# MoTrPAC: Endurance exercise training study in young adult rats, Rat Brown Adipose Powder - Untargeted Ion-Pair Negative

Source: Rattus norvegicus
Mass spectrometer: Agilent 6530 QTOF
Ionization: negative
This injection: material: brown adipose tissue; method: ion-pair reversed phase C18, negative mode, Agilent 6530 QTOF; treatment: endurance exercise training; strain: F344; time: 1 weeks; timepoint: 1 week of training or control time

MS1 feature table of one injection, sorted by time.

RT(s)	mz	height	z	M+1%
559	931.134	2.7e3	1	49
560	635.122	7.7e3	1	19
560	720.099	2.5e3	-	-
560	322.045	2.4e3	-	-
561	798.064	7.0e3	1	33
561	689.048	4.1e3	1	27
561	815.107	4.1e3	1	26
561	837.087	3.8e3	1	37
561	820.045	2.9e3	-	-
561	141.017	2.4e3	-	-
562	643.117	1.1e4	1	26
562	672.008	8.2e3	1	17
562	622.069	7.1e3	1	21
562	1170.123	6.1e3	1	37
562	626.051	5.7e3	1	18
562	1179.193	5.0e3	1	39
562	1192.106	3.7e3	1	47
562	665.989	3.0e3	1	28
562	756.985	2.5e3	-	-
563	1153.084	7.9e3	1	41
563	839.091	6.2e3	1	32
563	133.014	3.8e3	-	-
563	650.028	3.6e3	-	-
563	1175.067	3.2e3	1	42
565	707.016	8.2e3	1	27
565	953.136	3.4e3	-	-
565	644.029	3.0e3	-	-
566	706.001	5.1e3	-	-
566	710.057	4.5e3	1	24
566	704.041	4.5e3	1	32
566	791.995	3.0e3	1	25
566	942.589	2.6e3	2	71
567	798.012	7.2e3	1	22
567	726.030	2.4e3	1	32
568	993.112	1.1e4	1	31
568	1015.095	8.3e3	1	40
568	1142.116	5.6e3	1	37
568	1037.077	4.2e3	1	46
568	1164.099	4.0e3	1	50
568	614.129	3.3e3	1	33
568	882.988	2.7e3	1	35
568	924.265	2.3e3	1	40
569	174.041	3.8e3	-	-
569	620.014	2.9e3	1	29
569	259.017	2.4e3	-	-
570	408.015	6.1e3	-	-
571	698.122	6.2e3	1	24
571	354.044	3.4e3	-	-
571	663.085	2.4e3	-	-
572	272.089	2.7e3	-	-
573	673.052	8.8e3	1	29
573	695.034	4.9e3	1	21
574	514.325	4.2e3	1	22
574	610.057	4.2e3	1	27
574	225.927	3.5e3	-	-
575	161.913	3.2e3	-	-
575	141.017	2.7e3	-	-
575	219.978	2.6e3	-	-
575	725.044	2.5e3	-	-
576	703.062	4.8e3	-	-
576	640.067	4.1e3	-	-
576	467.091	2.8e3	1	48
578	404.150	3.8e3	1	26
578	749.192	3.1e3	-	-
579	834.980	4.2e3	1	31
580	682.129	9.1e3	1	41
580	750.002	8.0e3	1	26
580	1183.082	7.5e3	1	41
580	659.008	4.8e3	1	27
580	1155.086	4.6e3	1	40
580	662.050	4.1e3	1	24
580	1177.067	3.3e3	1	47
580	905.128	3.0e3	1	59
580	656.033	2.7e3	-	-
580	743.985	2.7e3	-	-
580	576.075	2.7e3	-	-
580	1170.218	2.4e3	1	41
581	788.068	1.2e4	1	25
581	810.050	6.5e3	1	32
581	687.050	3.8e3	1	34
581	382.101	2.5e3	-	-
582	1001.088	8.3e3	1	29
582	135.030	3.5e3	-	-
582	207.014	2.4e3	-	-
583	160.044	8.4e3	-	-
583	962.067	7.0e3	1	27
583	245.021	5.6e3	-	-
583	984.042	5.3e3	-	-
583	1023.070	4.6e3	1	43
583	115.004	3.1e3	-	-
584	678.097	3.3e3	1	24
584	526.996	3.0e3	-	-
584	1006.032	2.4e3	1	41
585	487.974	4.1e3	-	-
587	369.277	4.9e3	-	-
587	137.039	4.9e3	-	-
587	849.028	4.5e3	1	26
587	1146.071	2.7e3	-	-
588	764.051	1.0e4	-	-
588	59.015	6.6e3	-	-
588	457.015	4.1e3	-	-
589	938.004	1.1e4	1	34
590	216.910	3.1e3	-	-
590	709.110	2.4e3	1	34
591	904.017	8.2e3	1	34
591	1001.984	5.5e3	-	-
591	1017.962	2.5e3	-	-
592	194.928	1.1e4	-	-
592	760.068	4.5e3	1	28
592	800.033	2.9e3	-	-
592	925.998	2.6e3	1	23
593	696.144	9.8e3	1	35
593	806.048	9.0e3	1	26
593	765.059	4.3e3	-	-
593	768.102	3.1e3	1	21
594	1004.112	9.6e3	1	45
594	662.101	9.2e3	1	26
594	338.989	7.7e3	-	-
594	771.076	6.7e3	1	35
594	1026.093	6.1e3	-	-
594	540.053	5.4e3	1	19
594	725.097	4.4e3	1	26
594	1189.114	3.6e3	1	46
594	749.094	2.7e3	1	47
595	1135.110	9.4e3	1	44
595	545.972	4.0e3	-	-
595	1051.944	2.8e3	-	-
595	996.006	2.6e3	-	-
596	523.990	8.3e3	1	18
596	766.020	8.1e3	1	31
596	788.000	3.7e3	-	-
596	1157.092	3.6e3	1	40
596	1089.131	3.4e3	1	42
596	1129.096	3.1e3	1	43
596	973.000	2.9e3	-	-
597	897.014	1.0e4	1	27
597	1021.091	9.6e3	1	39
597	594.062	6.6e3	1	22
597	441.041	5.8e3	-	-
597	530.007	3.7e3	1	23
597	526.966	3.5e3	-	-
597	1043.070	3.2e3	1	39
597	891.005	3.0e3	1	36
597	868.068	2.8e3	-	-
597	969.097	2.6e3	1	40
598	532.981	1.3e4	1	14
598	657.058	8.9e3	1	22
598	617.959	4.8e3	1	23
598	918.998	3.6e3	1	29
599	609.129	6.3e3	1	31
599	780.034	5.0e3	1	21
599	353.005	4.7e3	-	-
599	553.902	3.2e3	-	-
600	191.019	7.7e3	-	-
600	640.031	3.0e3	1	30
600	702.937	2.9e3	-	-
600	376.117	2.4e3	-	-
601	674.084	2.4e3	1	38
603	805.146	8.3e3	1	54
604	1111.166	4.1e3	1	36
604	1089.185	4.0e3	1	54
605	706.121	4.2e3	1	34
605	389.079	3.6e3	-	-
607	938.195	1.1e4	1	42
607	493.108	1.0e4	1	22
607	960.178	3.6e3	1	35
608	457.604	4.2e3	2	47
610	803.838	4.1e3	1	34
611	141.017	3.1e3	-	-
611	664.119	2.5e3	-	-
612	399.099	7.6e3	1	27
612	338.989	4.5e3	-	-
612	964.228	3.2e3	1	47
612	644.147	2.4e3	-	-
613	455.096	8.9e3	1	27
613	124.984	5.9e3	-	-
615	467.184	2.9e3	-	-
615	740.187	2.4e3	1	36
616	130.944	2.7e3	-	-
618	422.087	3.9e3	1	22
619	143.991	2.9e3	-	-
621	225.926	4.3e3	-	-
622	443.251	2.6e3	-	-
623	326.193	4.0e3	1	22
624	345.134	7.0e3	-	-
624	521.983	4.3e3	-	-
625	285.072	3.3e3	-	-
626	303.084	5.9e3	1	22
626	325.065	2.8e3	-	-
630	493.106	2.4e3	-	-
630	349.114	2.4e3	-	-
631	741.808	3.0e3	-	-
631	462.066	2.6e3	-	-
632	486.876	5.8e3	-	-
632	161.914	3.1e3	-	-
633	401.898	4.8e3	-	-
634	713.257	1.1e4	1	44
634	600.066	7.9e3	-	-
634	798.234	7.2e3	1	38
634	685.044	4.6e3	1	29
634	512.115	4.2e3	1	30
634	594.049	3.7e3	-	-
634	795.259	3.6e3	1	30
634	1081.380	3.4e3	1	65
634	770.021	2.8e3	-	-
634	530.035	2.7e3	1	44
634	896.094	2.5e3	-	-
634	509.071	2.4e3	-	-
634	679.028	2.4e3	-	-
635	316.921	5.7e3	-	-
635	571.854	5.4e3	-	-
635	509.141	4.4e3	1	29
635	883.211	4.2e3	1	50
635	656.831	3.8e3	-	-
635	874.111	2.6e3	1	42
636	612.948	8.5e3	-	-
636	634.931	4.6e3	1	22
636	231.943	4.6e3	-	-
636	719.907	4.6e3	1	23
636	804.885	4.0e3	1	19
636	504.943	2.6e3	-	-
637	443.125	6.0e3	-	-
637	991.115	3.5e3	-	-
637	395.881	2.9e3	-	-
638	792.947	1.1e4	1	29
638	877.924	7.7e3	1	22
638	347.149	6.8e3	1	20
638	701.951	6.2e3	-	-
638	786.929	4.1e3	-	-
638	962.902	3.4e3	-	-
638	871.907	2.6e3	-	-
639	1129.987	6.2e3	1	40
639	679.969	4.8e3	1	24
639	1151.970	4.6e3	1	40
639	913.011	4.1e3	-	-
639	698.983	3.1e3	-	-
639	720.965	2.5e3	-	-
640	1108.005	7.6e3	1	33
640	1086.023	6.3e3	1	38
640	782.134	5.2e3	1	31
641	771.119	1.2e4	1	30
641	793.101	9.9e3	-	-
641	878.079	4.5e3	1	31
641	963.056	2.5e3	1	51
643	1061.064	4.1e3	-	-
644	828.114	5.3e3	1	24
644	593.022	2.4e3	-	-
645	885.092	4.2e3	1	35
646	976.088	8.0e3	1	47
646	1035.174	7.2e3	1	43
646	1057.156	3.0e3	1	47
647	482.961	6.3e3	1	21
648	621.038	7.5e3	1	21
649	638.032	6.2e3	1	29
650	782.134	4.3e3	-	-
651	417.119	1.0e4	1	24
651	804.885	2.7e3	1	28
652	480.115	7.1e3	1	20
652	755.075	3.4e3	1	41
654	766.066	7.6e3	1	23
654	750.132	2.9e3	1	36
655	1065.895	3.7e3	-	-
655	549.952	3.7e3	-	-
655	603.956	3.5e3	1	18
655	628.913	3.5e3	1	30
655	561.907	3.3e3	1	30
655	1072.914	3.0e3	1	31
655	1068.904	2.4e3	-	-
656	1056.948	8.5e3	1	34
656	1078.929	4.6e3	1	31
656	624.904	4.5e3	-	-
656	558.900	4.2e3	1	20
656	606.931	4.0e3	1	28
656	521.007	3.7e3	-	-
656	1050.933	3.6e3	1	30
656	1100.910	3.3e3	1	34
656	590.950	3.0e3	1	21
656	739.203	2.8e3	1	37
656	713.892	2.4e3	-	-
657	621.912	3.7e3	-	-
657	697.925	2.5e3	-	-
658	634.930	5.9e3	1	17
658	519.056	3.0e3	1	33
659	907.093	4.3e3	1	44
659	674.029	3.1e3	1	25
660	719.907	4.2e3	-	-
662	748.114	8.7e3	1	26
665	462.191	5.3e3	1	23
667	316.921	2.7e3	-	-
668	772.177	3.2e3	1	37
668	231.943	2.6e3	-	-
669	473.145	3.4e3	1	35
672	194.989	8.8e3	-	-
672	553.102	8.2e3	1	30
672	115.921	7.4e3	-	-
672	161.913	4.2e3	1	14
672	116.928	3.9e3	-	-
672	459.194	3.8e3	-	-
673	132.924	1.2e4	-	-
673	100.934	7.8e3	-	-
673	395.149	5.0e3	1	29
673	241.011	3.7e3	-	-
673	401.898	3.6e3	-	-
673	486.876	3.3e3	-	-
674	800.145	9.7e3	1	31
674	656.831	3.4e3	-	-
674	741.810	3.3e3	-	-
674	826.786	2.8e3	-	-
674	128.950	2.5e3	-	-
675	571.854	3.5e3	-	-
675	62.988	3.3e3	-	-
676	1146.069	6.3e3	1	47
676	63.993	5.4e3	-	-
676	126.988	3.1e3	-	-
676	1042.221	3.0e3	1	48
678	226.995	3.8e3	-	-
679	1093.657	1.1e4	1	35
679	1159.101	7.7e3	1	45
679	1127.094	6.9e3	1	39
679	1097.631	6.1e3	2	78
679	561.540	3.9e3	2	48
679	1110.123	3.7e3	1	55
679	1108.620	2.9e3	2	207
680	1104.146	6.5e3	2	86
680	546.074	6.0e3	2	42
680	1131.101	4.7e3	1	51
680	1115.638	3.3e3	1	49
680	1149.076	2.9e3	1	47
681	602.207	2.6e3	1	40
682	59.014	1.0e4	1	4
682	940.619	7.6e3	2	65
682	1014.149	5.3e3	1	38
682	951.611	3.5e3	2	72
682	618.202	3.2e3	1	30
683	1171.640	5.7e3	2	73
683	867.044	4.0e3	1	33
683	1193.624	3.5e3	2	93
683	886.058	3.0e3	1	28
684	1182.631	5.7e3	2	84
684	382.548	5.4e3	-	-
684	999.315	4.0e3	1	55
684	889.026	3.6e3	1	29
685	874.113	4.3e3	-	-
685	339.299	3.1e3	-	-
686	399.321	6.5e3	1	32
686	1103.142	2.4e3	-	-
687	1064.997	7.1e3	1	30
687	402.295	5.3e3	1	22
687	1149.975	3.9e3	1	33
687	385.185	3.9e3	1	25
687	448.179	3.2e3	-	-
689	549.167	2.9e3	1	25
690	937.057	1.3e4	1	30
690	1107.012	5.2e3	1	33
691	852.087	1.2e4	1	24
691	915.075	1.1e4	1	34
691	1022.034	8.0e3	1	30
691	1191.988	4.2e3	1	31
691	432.181	3.7e3	1	18
691	1041.330	2.9e3	1	33
692	1055.345	4.9e3	1	56
692	1140.322	2.4e3	1	46
693	366.264	1.0e4	1	20
696	866.160	5.1e3	1	40
696	818.012	4.9e3	2	51
697	433.115	5.6e3	1	25
699	343.259	3.0e3	-	-
700	1122.187	5.7e3	1	50
700	357.312	3.9e3	-	-
700	450.197	3.5e3	1	26
700	1144.168	2.5e3	1	50
701	387.202	3.6e3	-	-
702	477.184	7.1e3	1	24
702	168.989	4.7e3	-	-
703	231.943	4.2e3	-	-
703	513.069	3.2e3	1	22
704	741.809	5.9e3	-	-
705	784.148	5.8e3	1	32
705	485.334	2.7e3	1	31
706	316.921	6.6e3	-	-
707	339.301	9.6e3	1	26
707	756.182	5.7e3	1	24
708	401.898	5.5e3	-	-
710	725.117	6.7e3	2	48
710	822.133	5.6e3	1	45
710	259.001	2.6e3	-	-
711	486.876	7.2e3	-	-
712	656.831	5.2e3	-	-
714	571.853	6.4e3	-	-
714	530.279	5.8e3	1	28
714	826.786	4.5e3	-	-
714	911.764	3.5e3	-	-
714	512.268	2.9e3	-	-
714	180.990	2.4e3	-	-
715	514.284	6.5e3	1	35
716	357.312	4.3e3	1	25
716	996.741	3.3e3	-	-
717	1081.719	2.9e3	-	-
718	276.992	2.3e3	-	-
719	343.260	3.9e3	1	22
